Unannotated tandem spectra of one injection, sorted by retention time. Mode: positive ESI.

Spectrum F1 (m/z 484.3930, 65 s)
88.1126: I = 12 / 327.2037: I = 12 / 389.3428: I = 8 / 403.3574: I = 38 / 413.3425: I = 26 / 421.3680: I = 10 / 431.3516: I = 65 / 449.3627: I = 51 / 467.3708: I = 100 / 484.3889: I = 83.

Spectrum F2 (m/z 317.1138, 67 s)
236.2406: I = 2 / 246.2315: I = 3 / 254.2494: I = 1 / 256.9647: I = 4 / 264.2425: I = 3 / 281.2445: I = 1 / 282.2520: I = 27 / 299.2528: I = 1 / 300.2629: I = 15 / 317.1152: I = 100.

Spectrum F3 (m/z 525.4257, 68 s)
59.0632: I = 16 / 111.0926: I = 12 / 221.1532: I = 3 / 452.1644: I = 13 / 472.3472: I = 4 / 490.3643: I = 3 / 507.3768: I = 8 / 508.3628: I = 6 / 508.4160: I = 3 / 525.4211: I = 100.

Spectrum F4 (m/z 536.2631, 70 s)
105.0704: I = 14 / 223.1679: I = 13 / 393.0879: I = 19 / 399.1774: I = 16 / 449.1521: I = 22 / 483.3806: I = 21 / 501.3970: I = 85 / 519.2394: I = 100 / 519.4039: I = 34 / 536.2651: I = 55.

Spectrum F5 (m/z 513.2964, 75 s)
59.0626: I = 11 / 442.3719: I = 7 / 453.1626: I = 5 / 454.2294: I = 7 / 460.3903: I = 7 / 477.3943: I = 5 / 478.3955: I = 9 / 495.4009: I = 5 / 496.4061: I = 9 / 513.3027: I = 100.

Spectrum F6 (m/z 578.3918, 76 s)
184.0729: I = 13 / 502.3302: I = 6 / 520.3420: I = 100 / 578.3962: I = 18.

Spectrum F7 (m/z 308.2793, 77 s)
57.0753: I = 3 / 71.0853: I = 4 / 89.0606: I = 9 / 133.0844: I = 6 / 151.0961: I = 22 / 291.2531: I = 100.

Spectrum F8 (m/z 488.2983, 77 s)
119.0849: I = 47 / 135.0795: I = 17 / 281.1373: I = 10 / 391.3361: I = 6 / 415.2123: I = 79 / 417.3721: I = 21 / 471.2734: I = 100 / 471.3337: I = 8 / 471.4103: I = 6 / 488.3026: I = 63.

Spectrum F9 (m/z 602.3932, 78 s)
184.0745: I = 11 / 526.3318: I = 6 / 542.3229: I = 4 / 544.3406: I = 100 / 602.3954: I = 19.

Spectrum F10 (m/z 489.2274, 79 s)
59.0626: I = 21 / 119.0851: I = 4 / 120.0891: I = 2 / 249.1184: I = 1 / 301.2194: I = 3 / 416.2143: I = 8 / 436.3794: I = 1 / 471.3481: I = 3 / 472.2789: I = 14 / 489.2246: I = 100.

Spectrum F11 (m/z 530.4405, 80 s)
88.1118: I = 21 / 245.2236: I = 18 / 279.2255: I = 24 / 281.2472: I = 100 / 299.2590: I = 26 / 317.2685: I = 54 / 389.2717: I = 72 / 513.4199: I = 23 / 520.3471: I = 15 / 530.4382: I = 39.

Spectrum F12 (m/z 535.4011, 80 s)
339.2520: I = 20 / 417.1005: I = 2 / 433.1214: I = 3 / 476.2274: I = 3 / 500.3734: I = 3 / 517.3832: I = 3 / 517.4027: I = 3 / 518.3884: I = 5 / 518.4103: I = 2 / 535.3965: I = 100.

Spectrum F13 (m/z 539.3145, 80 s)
104.1070: I = 8 / 455.1821: I = 11 / 485.3970: I = 8 / 486.4016: I = 7 / 502.3390: I = 5 / 503.4077: I = 25 / 504.4101: I = 30 / 521.4158: I = 52 / 522.4290: I = 9 / 539.3116: I = 100.

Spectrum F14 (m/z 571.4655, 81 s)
59.0627: I = 10 / 104.1071: I = 6 / 184.0737: I = 72 / 185.0753: I = 17 / 511.3203: I = 6 / 553.3457: I = 30 / 553.4263: I = 4 / 554.4129: I = 7 / 569.5720: I = 9 / 571.4651: I = 100.

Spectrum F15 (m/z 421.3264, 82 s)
59.0634: I = 17 / 339.1679: I = 12 / 361.1811: I = 15 / 361.3131: I = 17 / 375.3209: I = 31 / 385.3090: I = 29 / 385.3337: I = 13 / 403.3220: I = 41 / 403.3494: I = 15 / 421.3232: I = 100.

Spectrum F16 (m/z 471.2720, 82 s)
59.0613: I = 9 / 119.0854: I = 21 / 390.3444: I = 15 / 417.3696: I = 32 / 418.3441: I = 18 / 435.3805: I = 37 / 436.3516: I = 26 / 453.4070: I = 11 / 454.3670: I = 16 / 471.2741: I = 100.

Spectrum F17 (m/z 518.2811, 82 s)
88.1128: I = 5 / 146.9810: I = 22 / 313.2743: I = 34 / 415.2161: I = 3 / 459.2483: I = 100.

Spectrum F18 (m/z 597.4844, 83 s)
59.0621: I = 11 / 184.0725: I = 3 / 318.1206: I = 4 / 319.1199: I = 8 / 319.1678: I = 3 / 523.1101: I = 3 / 524.1132: I = 5 / 542.3159: I = 3 / 580.1701: I = 14 / 597.4831: I = 100.

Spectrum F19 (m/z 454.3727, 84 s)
89.0605: I = 7 / 133.0857: I = 11 / 177.1113: I = 7 / 283.1757: I = 45 / 401.2972: I = 7 / 401.3344: I = 4 / 413.2689: I = 9 / 419.3513: I = 6 / 437.3476: I = 43 / 454.3730: I = 100.

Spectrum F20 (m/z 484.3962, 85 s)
263.2377: I = 13 / 281.2508: I = 17 / 389.3393: I = 17 / 403.3571: I = 44 / 413.3429: I = 42 / 421.3686: I = 20 / 431.3537: I = 74 / 449.3637: I = 84 / 467.3740: I = 100 / 484.3978: I = 48.

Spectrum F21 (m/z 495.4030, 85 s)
184.0706: I = 11 / 267.1648: I = 10 / 431.3888: I = 10 / 441.3894: I = 9 / 453.1645: I = 17 / 454.1637: I = 100 / 459.3910: I = 19 / 477.3185: I = 7 / 477.3937: I = 36 / 495.4032: I = 39.

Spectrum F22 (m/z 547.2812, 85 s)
59.0627: I = 10 / 104.1079: I = 4 / 119.0854: I = 6 / 125.0009: I = 4 / 184.0733: I = 100 / 185.0774: I = 23 / 404.2315: I = 4 / 529.3491: I = 17 / 530.3747: I = 26 / 547.2816: I = 97.

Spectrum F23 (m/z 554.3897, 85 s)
184.0736: I = 37 / 496.3409: I = 100 / 501.3953: I = 5 / 519.4039: I = 12 / 537.4188: I = 12 / 554.3955: I = 25.

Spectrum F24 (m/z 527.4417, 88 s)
59.0626: I = 20 / 219.1715: I = 1 / 319.2021: I = 1 / 468.2846: I = 2 / 474.3851: I = 1 / 486.2959: I = 1 / 491.3086: I = 1 / 492.3824: I = 1 / 510.3036: I = 1 / 527.4399: I = 100.

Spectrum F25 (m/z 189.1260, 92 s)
77.0374: I = 3 / 77.0453: I = 3 / 79.0555: I = 4 / 103.0513: I = 4 / 105.0680: I = 16 / 119.0840: I = 4 / 133.0643: I = 88 / 145.0986: I = 5 / 189.1271: I = 100.

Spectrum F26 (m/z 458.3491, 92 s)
133.0836: I = 5 / 165.0929: I = 5 / 281.2523: I = 7 / 291.2365: I = 6 / 315.1787: I = 36 / 377.3465: I = 5 / 405.3422: I = 5 / 441.3244: I = 63 / 441.3638: I = 6 / 458.3472: I = 100.

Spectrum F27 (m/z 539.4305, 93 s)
379.2860: I = 7 / 391.3553: I = 13 / 405.3768: I = 6 / 468.3860: I = 4 / 485.3949: I = 8 / 503.4104: I = 34 / 504.4089: I = 11 / 521.4221: I = 100 / 522.4258: I = 18 / 539.4359: I = 43.

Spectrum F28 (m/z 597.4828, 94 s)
59.0630: I = 8 / 184.0743: I = 4 / 319.1141: I = 2 / 319.2164: I = 1 / 478.3304: I = 1 / 496.3409: I = 27 / 497.3499: I = 3 / 535.2950: I = 2 / 537.3368: I = 2 / 597.4764: I = 100.

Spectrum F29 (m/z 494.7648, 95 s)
375.1863: I = 39 / 440.3645: I = 63 / 458.3582: I = 29 / 459.3318: I = 57 / 459.3517: I = 100 / 476.2368: I = 29 / 476.3900: I = 97 / 477.2143: I = 62 / 477.4051: I = 87 / 478.2212: I = 62.

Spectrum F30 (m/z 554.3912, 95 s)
184.0728: I = 12 / 478.3306: I = 8 / 496.3399: I = 100 / 554.3940: I = 15.

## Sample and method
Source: Homo sapiens
Sample: clinical group: Pre-diabetic; material: plasma; neuropathy: no neuropathy; method: reversed-phase LC-MS QTOF positive mode
Project: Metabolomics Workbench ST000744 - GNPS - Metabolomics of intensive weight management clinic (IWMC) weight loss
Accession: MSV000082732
